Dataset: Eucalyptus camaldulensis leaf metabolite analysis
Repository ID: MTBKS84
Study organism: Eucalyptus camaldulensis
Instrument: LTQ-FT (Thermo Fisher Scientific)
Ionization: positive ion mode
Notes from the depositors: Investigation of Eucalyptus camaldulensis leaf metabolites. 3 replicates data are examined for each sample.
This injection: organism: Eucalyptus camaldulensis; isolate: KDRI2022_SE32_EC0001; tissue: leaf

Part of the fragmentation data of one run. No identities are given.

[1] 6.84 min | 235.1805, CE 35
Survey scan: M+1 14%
Large (over 30%): [86.1069]

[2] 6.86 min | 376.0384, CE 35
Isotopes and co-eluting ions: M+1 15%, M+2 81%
Large (over 30%): [307.9427]

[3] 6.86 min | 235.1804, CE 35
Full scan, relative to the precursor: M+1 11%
Large (over 30%): [86.0856]

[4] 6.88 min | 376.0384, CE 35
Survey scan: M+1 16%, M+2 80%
Large (over 30%): [307.9962]

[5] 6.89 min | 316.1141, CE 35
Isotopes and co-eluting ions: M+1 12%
Large (over 30%): [129.0495 188.0494 270.1134]
Medium (10 to 30%): [288.1603]
Small (up to 10%): [144.0749 154.1691 185.1815 213.1058 224.1046 242.1189 244.1324 254.2196 272.1405 298.0922]

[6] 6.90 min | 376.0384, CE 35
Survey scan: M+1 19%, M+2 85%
Large (over 30%): [307.9615]

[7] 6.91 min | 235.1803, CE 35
Large (over 30%): [86.0948]

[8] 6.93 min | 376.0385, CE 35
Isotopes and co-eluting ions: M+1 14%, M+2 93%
Large (over 30%): [307.9734]

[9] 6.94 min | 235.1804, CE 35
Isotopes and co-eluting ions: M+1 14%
Large (over 30%): [86.0954]

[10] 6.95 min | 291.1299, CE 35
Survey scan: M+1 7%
Large (over 30%): [175.1299]
Medium (10 to 30%): [256.0984]
Small (up to 10%): [112.1142 115.1124 157.1177 185.0466 210.1279 211.0720 213.0733 217.2466 228.0499 229.1160 231.1795 232.0904 245.1248 273.1328 274.1172]

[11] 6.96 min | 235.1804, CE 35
Large (over 30%): [86.0824]

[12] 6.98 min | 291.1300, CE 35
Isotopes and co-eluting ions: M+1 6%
Large (over 30%): [175.1347]
Medium (10 to 30%): [245.1245 256.0604]
Small (up to 10%): [112.0848 116.1565 157.1373 158.1958 185.0756 210.1231 213.1011 217.2275 228.0152 229.1117 231.1000 232.1292 273.1284 274.1319]
